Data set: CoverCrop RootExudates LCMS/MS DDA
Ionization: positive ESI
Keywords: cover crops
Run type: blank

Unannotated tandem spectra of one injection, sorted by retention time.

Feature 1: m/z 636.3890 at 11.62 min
182.1385|0.45
283.2777|0.66
305.2497|0.47
336.9442|0.60
356.2294|0.51
469.5623|0.44
491.2792|0.51
509.5264|0.47
531.2520|0.49
547.0696|0.47
550.2216|0.45
555.2881|0.44
581.2714|1.00
595.3877|0.73

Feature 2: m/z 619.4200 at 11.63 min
141.9174|1.00
179.1389|0.28
193.1408|0.40
226.9535|0.38
241.0163|0.37
321.1732|0.29
409.2539|0.32
409.9040|0.32
416.7490|0.32
432.3517|0.34
518.3193|0.32
530.3850|0.37
590.7740|0.62
619.4163|0.97

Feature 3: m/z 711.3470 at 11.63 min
121.1015|0.02
204.0293|0.02
270.9524|0.02
395.3781|0.03
429.2079|0.04
458.0615|0.02
543.3906|0.02
554.3810|0.02
575.1177|0.08
628.9571|0.02
652.3340|0.04
668.4565|0.04
672.7244|0.02
711.3558|1.00

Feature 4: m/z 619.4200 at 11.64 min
255.1505|0.26
273.1030|0.27
311.2581|0.45
341.2177|1.00
383.1734|0.27
386.2086|0.42
395.0344|0.27
415.2665|0.41
448.2558|0.36
535.7952|0.26
573.3301|0.27
584.2698|0.29
601.3863|0.29
608.4875|0.33

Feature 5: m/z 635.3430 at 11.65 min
59.0615|0.97
217.0560|0.74
302.0837|0.74
359.1189|0.87
361.3139|1.00
412.9494|0.65
416.7068|0.71
428.7571|0.77
431.2780|0.97
512.9275|0.77
515.3174|0.97
516.3276|0.68
554.3760|0.68
608.4373|1.00

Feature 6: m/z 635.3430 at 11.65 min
146.9580|0.18
261.1905|0.18
283.1736|0.24
316.6664|0.21
361.3124|0.19
365.1702|0.21
459.0174|0.43
459.1842|0.22
480.2413|0.18
490.3643|0.45
572.4592|0.18
575.3271|0.52
608.3527|0.17
635.3480|1.00

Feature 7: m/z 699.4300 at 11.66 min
89.0587|1.00
210.1127|0.93
270.2294|0.60
338.8662|0.60
374.0795|0.67
377.9118|0.67
385.1837|0.67
407.8498|0.67
408.9050|0.67
421.2244|0.67
565.3213|0.70
637.7456|0.80
659.2961|0.67
672.1206|0.63

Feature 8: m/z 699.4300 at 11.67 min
138.0893|0.05
277.2102|0.05
357.0614|0.09
370.1280|0.06
374.0509|0.08
380.0403|0.13
380.4196|0.07
502.2183|0.05
542.3826|0.11
618.9466|0.06
642.4881|0.05
645.6494|0.10
660.3998|0.05
699.4385|1.00

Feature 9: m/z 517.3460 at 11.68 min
119.9523|0.29
191.1210|1.00
193.0825|0.31
223.8951|0.20
234.1619|0.22
305.1389|0.24
331.8958|0.28
357.1172|0.20
374.1795|0.25
402.2033|0.25
429.2378|0.24
473.3495|0.22
500.2492|0.23
500.2682|0.77

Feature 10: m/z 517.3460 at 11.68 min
205.1202|0.55
216.0335|0.85
232.9675|0.47
233.0128|0.50
247.2075|0.45
249.1155|0.45
263.1980|0.55
284.1419|0.60
327.1865|0.50
348.2037|1.00
395.1452|0.83
416.3242|0.50
455.3087|0.70
502.2987|0.57

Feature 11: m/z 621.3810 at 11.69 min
236.1061|0.05
291.1440|0.04
347.1843|0.07
356.0960|0.08
375.2262|0.03
401.0055|0.07
407.9469|0.04
415.8718|0.05
563.3104|0.04
571.4048|0.03
575.2196|0.05
581.3311|0.03
609.5013|0.04
621.3880|1.00

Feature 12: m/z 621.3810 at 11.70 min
178.1011|1.00
205.0486|0.31
298.1847|0.19
308.9841|0.31
436.4250|0.22
454.1232|0.20
468.3140|0.21
469.1982|0.20
491.3848|0.19
493.3374|0.21
493.3585|0.22
569.0326|0.24
575.3162|0.22
582.2200|0.36
